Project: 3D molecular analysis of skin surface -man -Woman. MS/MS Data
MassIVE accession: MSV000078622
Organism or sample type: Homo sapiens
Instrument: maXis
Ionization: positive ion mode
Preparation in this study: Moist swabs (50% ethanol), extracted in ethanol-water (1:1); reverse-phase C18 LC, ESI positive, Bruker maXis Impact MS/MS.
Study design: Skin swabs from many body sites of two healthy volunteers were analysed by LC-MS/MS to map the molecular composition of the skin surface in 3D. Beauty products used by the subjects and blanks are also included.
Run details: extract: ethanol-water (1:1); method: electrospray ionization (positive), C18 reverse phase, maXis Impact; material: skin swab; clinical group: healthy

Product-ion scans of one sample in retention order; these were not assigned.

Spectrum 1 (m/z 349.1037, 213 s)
108.0493	113
109.1507	143
111.8476	123
175.0842	113
178.8492	160
182.0764	156
187.9211	113
214.0185	150
223.0272	180
223.1401	173
231.0523	120
237.1152	193
239.1238	113
261.0670	127
264.0406	170
267.0439	156
272.1697	133
275.0985	133
277.0994	127
281.1129	113
310.0901	210
312.0722	140
312.1847	113
332.1526	127
333.1546	140
333.1837	113
347.1101	117
349.1054	999

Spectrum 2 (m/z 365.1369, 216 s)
98.9757	147
99.0410	117
147.1125	132
153.0915	132
166.0575	102
177.2270	174
179.0654	144
195.1020	150
209.0458	129
225.2746	132
232.1616	159
243.0959	126
247.1281	132
249.1189	117
261.1160	108
274.2548	105
281.1870	108
291.1971	117
294.0708	108
295.7422	161
303.1783	138
309.1707	132
347.1703	153
349.0382	117
363.1295	155
363.1834	161
363.2623	93
365.1349	999

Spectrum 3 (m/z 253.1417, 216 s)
95.0511	235
109.8529	218
137.1317	182
172.0821	151
173.1307	138
178.1796	27
193.0916	146
198.1077	213
207.1021	235
211.0738	124
217.0844	98
217.1137	151
219.2039	129
223.0783	164
233.1573	169
234.0852	186
235.0607	146
236.9994	222
237.7906	75
242.1224	107
251.1241	369
251.1544	191
253.1396	999

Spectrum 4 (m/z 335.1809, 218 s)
79.9063	451
94.9074	53
120.8698	133
123.0768	451
135.0070	327
137.1524	318
167.1001	292
185.0835	345
190.2256	486
207.0617	265
209.0340	416
220.0855	389
225.1040	398
228.1993	318
243.1792	389
247.0588	256
264.8856	398
274.2444	212
276.0007	274
284.1950	292
287.0913	265
289.2538	513
301.1331	734
315.1037	150
328.8422	433
333.1682	725
335.1782	999

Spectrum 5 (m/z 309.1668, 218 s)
107.0545	154
107.0833	118
111.0828	104
123.0856	193
133.0990	172
151.1078	165
152.1102	154
162.1156	140
165.0661	172
168.0457	147
178.0783	125
183.0852	129
194.0716	197
207.7898	129
211.0723	190
212.0693	125
223.1255	107
225.0859	129
239.1702	172
245.0638	197
245.1541	129
252.1055	136
269.1201	115
279.1809	111
306.3293	122
307.0752	115
307.1512	999
307.2008	211

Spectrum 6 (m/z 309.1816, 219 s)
76.0174	176
99.0428	217
131.0836	223
153.0911	269
183.1093	202
193.1742	274
194.1048	248
207.8700	228
209.0799	223
211.0739	274
212.0837	191
218.8617	207
220.9248	217
227.1721	274
249.0995	181
249.1310	197
251.1046	217
256.1349	228
264.0213	186
266.1503	243
273.0787	191
273.1708	290
291.0939	248
291.1523	450
291.1829	191
293.2073	259
307.1472	999
307.1902	186

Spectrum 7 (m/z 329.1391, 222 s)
105.0314	153
127.0518	164
129.0689	203
143.1057	164
151.0440	161
153.0693	296
155.0814	296
168.0687	171
181.0679	157
183.0832	720
194.0777	260
197.0886	164
202.0777	207
206.0687	157
211.0748	999
225.0896	264
226.1171	193
229.0868	175
231.0757	193
254.1032	161
258.0334	157
268.0953	161
269.1120	318
271.1216	193
286.2753	175
293.1141	275
311.1247	653
313.1308	164

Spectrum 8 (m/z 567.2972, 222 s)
146.0181	251
148.1107	305
155.0674	257
173.1013	323
181.0508	622
235.0996	305
255.2021	353
265.1509	257
267.0502	251
304.1346	341
307.1515	323
313.1312	275
323.1708	263
335.1190	275
358.1315	281
379.2328	257
411.1814	263
417.1844	299
443.2687	257
532.9177	317
556.8198	251
557.3098	287
558.2203	293
564.2983	251
564.8151	269
565.2759	293
565.6940	371
567.2973	999

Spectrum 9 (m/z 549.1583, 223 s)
105.0313	205
137.0541	179
159.0708	209
161.0298	175
167.0714	161
181.0543	196
193.0493	196
223.1576	166
233.0809	183
265.1409	209
267.1280	253
337.1050	375
337.1988	157
338.1753	209
339.1130	227
377.1152	209
387.1454	257
396.1339	218
419.0969	192
422.1012	170
454.4171	183
459.1986	157
479.2195	175
503.1125	231
547.1302	157
547.1908	166
547.2746	161
549.1548	999

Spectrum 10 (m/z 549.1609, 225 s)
160.9897	243
183.0957	323
193.0247	260
203.0655	219
231.1208	312
233.0780	439
234.0876	323
283.0249	219
295.0573	191
302.0453	191
305.1353	225
307.1063	196
325.2496	231
335.0828	300
336.1147	214
337.1037	999
337.1395	306
337.1920	473
338.1027	421
338.1832	231
339.1079	260
339.1392	208
363.0299	219
365.1833	248
454.0276	208
537.8826	214
540.5679	335
549.1541	739

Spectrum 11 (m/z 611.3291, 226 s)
151.0319	593
165.0865	796
184.0721	640
267.0459	578
267.1611	656
269.1232	640
279.1442	702
309.1644	656
365.1988	624
382.7180	874
383.1776	593
404.1573	624
405.1922	687
424.8095	640
437.1390	656
456.2402	734
456.6612	593
466.5134	671
507.2727	734
511.1412	656
575.2833	640
589.3220	921
596.3927	640
603.2073	718
603.6865	906
605.5070	999
609.1696	640
609.3466	687

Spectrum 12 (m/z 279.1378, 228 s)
103.0522	269
121.0625	236
125.0966	291
127.0700	230
128.0580	176
133.1036	274
138.9109	225
184.0830	252
185.0917	241
191.0941	220
193.0222	170
211.0733	982
212.0781	225
226.1085	198
227.1123	203
231.0859	192
234.0910	247
237.0940	181
237.1308	181
239.1057	230
253.1274	274
255.7498	181
261.0223	269
261.1160	203
261.1413	192
269.0842	176
277.1064	165
279.1383	999

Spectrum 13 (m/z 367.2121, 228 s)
99.0547	108
122.1027	167
141.0940	108
143.1084	154
164.8974	157
181.0522	118
204.0853	170
211.0771	197
220.7682	121
223.0423	134
233.1540	115
243.0893	174
251.1380	118
267.1646	108
284.0945	170
287.3140	115
297.0954	118
309.1766	128
323.0927	138
326.1013	167
333.1514	187
337.0682	160
352.0749	151
359.2178	187
365.1359	776
365.1970	714
365.2239	151
367.2091	999

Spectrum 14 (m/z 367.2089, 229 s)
146.0715	127
161.1290	154
169.0952	169
199.1119	123
207.1365	142
223.1244	127
232.9416	192
234.2314	135
237.1526	131
251.1249	158
253.9200	150
267.1227	188
276.1500	142
278.0850	184
282.1925	131
291.1616	138
298.2393	200
303.2026	142
309.1590	204
349.1981	258
351.1759	138
351.2129	338
351.6572	181
364.8649	173
365.1356	899
365.1937	357
365.2216	131
367.2048	999

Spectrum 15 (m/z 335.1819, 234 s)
95.0686	101
123.0770	193
135.0767	143
137.9253	231
139.9711	201
158.9762	201
163.0778	172
165.0894	155
185.9297	139
194.0720	67
209.0401	109
215.1445	235
224.2303	118
241.2437	130
248.1179	84
295.0821	109
297.3327	147
309.0881	134
315.1220	130
322.0423	25
333.1375	160
333.1698	185
333.2137	172
333.2719	147
335.1811	999

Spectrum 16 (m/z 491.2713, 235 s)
97.0603	274
120.0835	317
126.1073	317
137.0967	289
154.8920	260
210.0947	267
225.0297	317
227.0586	267
242.1844	260
263.1300	302
292.0877	274
315.0901	345
317.1780	281
381.0036	289
393.0320	310
401.1314	359
424.9006	401
440.1914	295
443.1068	302
468.0848	317
473.2233	366
479.9059	373
488.5913	387
488.9329	964
489.2580	999
489.2997	317
489.5913	338
491.2752	408

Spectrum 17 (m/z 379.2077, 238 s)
121.0976	449
124.9855	472
134.9679	528
165.0561	415
177.0151	550
189.0774	584
193.0750	505
195.1075	606
205.2359	427
212.0551	819
247.0654	494
279.1580	449
295.1742	561
310.1666	528
317.1318	438
325.1534	449
348.1091	528
359.1654	774
359.2069	516
361.1106	584
361.1938	427
363.1787	438
363.2094	427
368.0921	999
371.8630	651
376.3595	472
377.2072	505
379.2054	584

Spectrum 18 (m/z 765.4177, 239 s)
117.0943	632
155.0675	646
177.0464	705
181.0573	823
279.1008	617
312.1284	573
343.0909	588
345.1252	573
345.1585	632
349.1919	735
365.1528	588
396.2493	720
405.2140	691
435.2347	602
447.7093	646
459.1225	588
464.1516	632
470.2649	779
491.1933	646
560.0701	617
606.1923	602
610.3502	720
631.1172	808
646.8446	999
705.6124	999
705.6705	617
753.6812	691
763.3618	602

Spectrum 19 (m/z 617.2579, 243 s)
162.0600	175
177.0494	113
192.1137	119
252.1658	198
286.1178	135
304.1007	121
306.0336	124
335.0835	116
353.1029	113
365.1377	254
404.2379	113
409.0824	113
409.4247	161
413.1463	147
441.2524	147
443.1609	127
444.0790	116
464.5000	113
516.2983	121
570.3348	169
581.7037	127
595.3441	119
614.2372	124
615.1701	121
615.2288	186
615.2440	223
615.2605	220
617.2567	999

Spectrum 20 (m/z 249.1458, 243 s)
125.0099	148
209.0860	132
215.1385	132
228.1094	201
247.1310	217
249.1442	999

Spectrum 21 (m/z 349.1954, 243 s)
97.1034	814
118.9324	796
119.0822	851
155.0679	740
157.0994	851
164.1571	814
211.0534	925
227.2024	999
231.0709	351
236.1329	537
240.0116	814
249.1156	943
252.1342	833
291.2275	629
298.6999	943
303.0326	500
307.2744	518
312.6744	888
313.1765	999
316.6711	537
325.1318	870
333.1335	278
347.1404	703
347.1812	592

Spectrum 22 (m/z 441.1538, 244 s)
111.0410	221
148.0798	200
153.1186	204
207.0334	226
209.1120	191
222.1340	226
227.1276	321
248.0927	243
260.1809	182
286.1517	221
291.1190	200
297.1438	235
307.1455	230
309.0775	265
321.1320	187
327.1558	187
328.9077	204
351.1946	187
385.0743	221
399.1162	191
424.1953	221
425.1469	369
425.2125	256
427.1766	191
431.4821	261
439.2236	256
439.2913	187
441.1505	999

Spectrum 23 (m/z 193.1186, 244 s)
105.9640	378
117.0322	291
131.0862	346
135.8643	47
149.9628	378
177.1396	165
191.1770	464
193.1204	999

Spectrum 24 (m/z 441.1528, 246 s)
133.0876	264
163.0420	174
181.0442	141
205.9921	141
211.0822	206
230.1731	206
247.1153	170
275.1254	141
278.1212	279
293.2042	145
306.1623	152
307.1277	141
341.6699	206
344.7156	319
349.1904	166
367.1339	166
383.1975	148
397.0786	138
406.8350	166
421.2770	156
423.2770	163
424.2809	145
429.8831	203
431.1510	152
437.9679	163
439.2274	217
439.2704	195
441.1499	999

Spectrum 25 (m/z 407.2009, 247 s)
100.1015	151
147.0834	143
165.0713	103
179.1078	125
208.1057	103
222.0181	151
222.1249	158
233.1176	103
234.1185	110
234.9842	136
251.1207	235
257.1109	158
291.1188	125
294.1286	162
298.7342	110
307.2359	147
314.7048	136
337.1743	147
342.9625	132
351.8361	125
387.1585	162
389.2016	114
392.2310	132
405.0826	136
405.1935	356
405.2296	169
405.2950	118
407.1997	999

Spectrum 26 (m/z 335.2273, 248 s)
134.0284	158
146.0569	386
165.0253	99
169.1416	317
210.1204	495
223.1197	297
225.1071	317
263.0103	475
277.1396	336
308.8114	376
317.2025	267
333.1685	999

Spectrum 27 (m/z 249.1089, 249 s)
107.0421	127
135.0504	110
136.0589	153
139.0563	141
150.0502	153
154.8694	124
158.9984	136
161.1615	141
176.0389	156
177.0544	124
183.0298	113
185.9672	127
191.1050	139
192.0968	124
193.1963	113
195.0877	150
197.0190	121
207.0186	118
208.9533	127
210.8623	107
214.1205	159
215.1119	118
218.1145	182
220.9396	130
233.1234	139
247.1306	260
247.1619	107
249.1062	999

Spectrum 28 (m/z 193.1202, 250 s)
75.0642	147
103.9857	207
117.0621	180
123.9638	186
125.0609	126
130.9674	240
130.9993	229
133.0760	142
137.1314	344
149.9625	131
154.0383	240
159.8076	213
161.0681	224
167.9709	191
172.0661	257
173.1304	153
174.1585	71
175.0975	240
176.1103	284
176.8507	197
177.1260	246
180.0732	257
180.0919	371
182.2190	197
189.0169	322
191.1051	262
191.1463	142
193.1201	999

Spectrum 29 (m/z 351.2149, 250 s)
131.0677	131
136.0590	118
146.1001	118
155.0354	147
186.8913	157
191.1023	118
193.1162	124
206.0793	137
206.1376	108
215.1032	124
232.0853	144
232.9017	95
235.0633	111
238.9948	137
239.1333	134
246.7210	140
253.1716	111
264.1572	131
273.1808	166
294.1659	121
299.1917	153
305.1390	98
317.1739	104
319.1549	176
334.2487	124
349.1528	124
349.1927	415
351.2112	999

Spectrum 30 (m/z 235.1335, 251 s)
107.0833	141
110.0656	182
135.0602	146
152.8081	27
191.1023	150
192.0914	287
193.0913	164
196.1094	242
216.9403	219
217.0928	78
218.1410	260
219.9231	224
233.0746	999
233.1187	319

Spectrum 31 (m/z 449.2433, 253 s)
119.0954	764
126.0760	925
135.0813	646
138.0585	793
149.0964	646
166.1037	705
201.0658	646
207.1423	661
245.1422	529
246.0904	779
267.1520	514
277.0703	808
295.1949	632
307.1107	838
317.1462	661
336.8824	823
352.2174	529
361.0087	617
372.9503	544
374.2198	676
376.2594	573
393.2372	999
394.2393	705
399.1640	808
413.1411	632
431.1060	558
438.1893	690
447.2395	852

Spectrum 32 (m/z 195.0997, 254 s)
80.0575	195
123.0413	168
123.1539	157
128.0455	212
135.0462	190
153.0344	201
166.0775	239
193.1188	304
195.0962	999

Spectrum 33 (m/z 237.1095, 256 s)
177.0489	284
179.0993	199
193.1186	187
209.0681	204
215.0298	210
220.9304	199
221.1138	227
234.9408	91
235.1296	942
237.1078	999

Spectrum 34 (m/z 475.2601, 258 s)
111.0783	283
121.0665	289
121.0994	211
132.1154	222
159.0231	272
160.0766	244
219.0940	228
233.1153	244
246.1487	200
276.1257	250
309.1672	300
340.1291	222
353.2214	239
359.1074	272
411.1447	250
428.1503	300
435.1844	261
441.1296	244
455.2195	233
456.9963	372
457.2370	255
457.2680	377
458.2651	211
473.1433	216
473.2295	233
473.2349	211
473.2550	233
475.2542	999

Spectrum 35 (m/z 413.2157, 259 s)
123.0435	132
143.1058	146
146.9745	160
155.9436	164
160.1221	185
222.1481	149
224.0776	142
229.1471	153
233.1171	156
254.0652	114
255.1736	171
261.1795	121
273.1245	149
298.8746	117
303.1219	128
311.2358	114
321.1275	114
337.1115	100
350.0381	135
350.9958	107
363.0753	139
365.0501	132
369.1649	96
404.2089	210
410.4594	117
411.1855	153
411.2340	117
413.2112	999

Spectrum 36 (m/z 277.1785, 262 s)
99.0311	174
122.0634	215
147.1198	232
149.0211	354
173.1308	221
194.1247	325
198.1862	180
203.0775	250
217.0962	267
221.1118	261
234.9937	250
248.1148	320
258.0920	215
259.1995	221
262.1565	256
263.1591	273
275.0927	302
275.1423	250
277.1756	999

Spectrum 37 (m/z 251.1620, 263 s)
86.8678	25
107.1165	36
111.0829	27
115.8402	27
117.8648	25
120.8547	41
125.0945	28
132.9637	27
134.1437	40
146.0979	36
153.0865	26
155.1175	38
171.9594	33
188.0661	32
209.1005	36
210.9379	32
217.1195	26
224.0216	27
227.0979	32
232.1767	23
233.1490	53
234.1461	24
235.1369	39
237.1464	26
241.1416	35
241.8870	36
249.1448	138
251.1622	999

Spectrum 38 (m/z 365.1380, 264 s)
102.9351	112
131.0474	80
147.0859	102
160.9926	92
196.0484	102
208.0283	87
208.9048	94
224.0514	104
251.1638	122
252.1691	75
272.2379	87
282.0688	85
282.1089	124
283.2165	57
299.2025	117
305.1812	102
307.1524	109
314.1862	80
331.1856	82
340.2259	102
347.2267	104
348.1871	77
358.8524	92
363.0612	109
363.1408	89
363.2107	226
363.2470	94
365.1360	999

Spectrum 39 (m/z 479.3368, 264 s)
162.0702	310
209.0717	465
221.0673	293
231.0619	319
242.9500	344
249.1503	379
251.1598	999
252.1639	362
253.1467	370
267.1357	448
271.0897	293
271.1618	362
283.0558	482
283.1629	336
292.1591	413
296.0948	284
297.0889	293
302.0772	396
310.1316	465
313.0899	353
361.1863	319
362.2121	362
367.1533	396
419.2616	284
425.2780	344
445.2292	370
447.1758	353
459.3071	344

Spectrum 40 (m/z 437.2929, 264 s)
88.8679	137
189.1021	127
193.0888	137
205.0819	137
230.0978	179
251.1398	117
251.1650	130
275.1124	146
295.0067	111
318.1429	140
321.1747	124
322.1421	127
328.9112	199
329.1531	163
329.1784	117
361.7388	143
375.2059	111
392.0460	130
399.6690	185
400.0073	143
416.2350	111
417.2459	130
419.2628	202
423.2520	127
435.2390	403
435.2760	387
435.3646	163
437.2875	999

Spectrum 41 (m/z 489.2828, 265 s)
95.0085	186
110.1264	201
149.0600	181
155.0284	171
159.1243	211
163.1160	211
182.0341	230
187.1095	225
196.1294	215
207.0622	162
216.0447	196
243.1177	196
251.1590	206
255.1555	201
261.1101	999
262.1129	279
263.1252	191
288.9262	171
301.1614	215
303.1266	215
350.1624	166
351.0233	166
384.2080	220
386.1299	343
417.2512	171
419.2865	235
425.1430	196
487.2110	176

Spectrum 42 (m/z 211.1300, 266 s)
99.0390	204
99.0767	251
107.0835	282
113.0572	267
119.0889	183
125.9843	267
135.0558	225
135.1137	214
136.1103	183
137.0501	220
149.0598	209
150.0993	256
170.9534	225
175.1474	309
182.1602	173
193.0806	152
193.1608	303
209.1149	73
211.1295	999

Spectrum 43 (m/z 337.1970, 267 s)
131.0861	311
135.0003	274
207.9365	281
209.1408	370
221.1176	118
227.1546	326
277.1432	363
279.8236	289
281.0768	400
285.3307	222
293.1738	200
299.1267	96
299.2059	296
299.2473	341
303.0882	252
309.9599	296
311.0471	311
317.2205	178
319.1448	163
319.2266	429
321.1997	341
335.1201	252
335.1843	400
335.2217	244
337.1967	999

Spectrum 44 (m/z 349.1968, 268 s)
141.0914	430
159.0208	458
173.1196	523
175.0682	345
175.0972	364
177.1284	411
185.0047	308
191.0663	458
192.1021	327
194.7734	355
208.0707	504
221.1169	290
230.0850	355
231.0945	318
237.1058	401
262.1131	299
264.8171	355
269.1751	411
275.1841	318
278.1471	448
288.1508	243
309.2130	308
315.1950	261
330.1386	252
347.1358	364
347.1679	840
347.2027	233
349.1938	999

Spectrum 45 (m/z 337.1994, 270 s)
91.0536	235
133.0758	150
146.8539	141
160.9896	155
167.1050	206
189.0769	178
197.0970	192
211.0876	211
223.1252	164
224.1252	174
233.0988	244
253.0066	174
263.1188	197
291.2098	258
297.0502	174
300.1387	145
303.2224	131
333.1035	160
335.1396	220
335.1852	202
337.1980	999

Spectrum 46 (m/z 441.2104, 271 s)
107.0691	126
164.9794	172
167.1081	105
199.2467	114
219.1332	135
226.0998	123
227.1186	117
233.0844	108
234.1187	98
246.0310	163
251.1619	117
261.1164	148
267.1519	120
281.1369	105
329.3409	108
329.7239	108
335.0582	138
351.2467	111
355.1819	114
368.1685	151
377.1168	141
423.2733	141
427.1724	148
439.2230	246
439.2515	160
439.3189	135
439.6736	172
441.2077	999

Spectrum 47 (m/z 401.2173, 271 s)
87.0832	428
158.0840	535
163.0473	476
194.0747	595
205.0848	523
215.0189	476
255.1362	488
263.1526	654
289.0579	357
289.1493	488
308.7067	666
311.9640	380
313.1005	511
319.1483	559
339.0887	428
346.2067	309
349.2353	285
362.1856	619
369.2004	380
382.1972	571
383.2057	404
383.2602	345
385.1211	428
397.4439	583
399.2394	440
399.2991	262
399.7089	559
401.2174	999

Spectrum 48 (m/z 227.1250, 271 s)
125.0166	174
127.1173	226
128.9550	184
133.0969	160
137.0617	184
167.1364	174
171.1018	231
174.9398	137
207.0334	184
209.1609	217
224.9939	127
227.1256	999

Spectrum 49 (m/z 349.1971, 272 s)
141.1251	130
185.1381	30
195.0883	60
205.0936	52
219.1186	105
222.9923	137
229.0877	107
233.1150	87
237.1099	140
239.1062	72
251.1211	72
251.1653	42
257.1209	97
279.1816	90
281.8084	80
284.0615	102
286.0576	77
291.1566	40
293.2422	82
302.0706	97
311.1844	85
329.2437	127
331.9978	57
339.6537	120
343.1327	82
347.1822	122
347.2262	55
349.2013	999

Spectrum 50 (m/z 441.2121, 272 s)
104.9625	83
124.0483	46
139.0074	77
144.8378	88
189.0667	55
209.2216	70
219.1540	75
243.0805	83
245.0644	114
275.1886	66
287.0347	105
287.0954	81
298.9687	61
315.9424	64
370.1421	55
393.2848	64
401.1590	66
401.2387	46
407.0967	50
408.3265	64
421.2835	83
427.1852	59
427.2180	50
436.3624	53
438.2500	74
439.2321	160
439.6740	63
441.2108	999

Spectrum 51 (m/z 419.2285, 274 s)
101.0635	985
106.0785	746
119.0452	552
125.0854	582
163.0775	701
213.1149	686
222.8342	522
227.1310	612
232.1187	522
235.0878	671
245.1162	656
245.1281	552
251.9317	746
261.1074	686
263.7433	567
286.1815	537
293.0609	656
333.2021	761
335.1961	716
336.1807	641
383.2674	596
392.1873	552
401.2130	910
401.2284	999
402.2071	567
402.2790	567
417.1933	596
417.2258	716
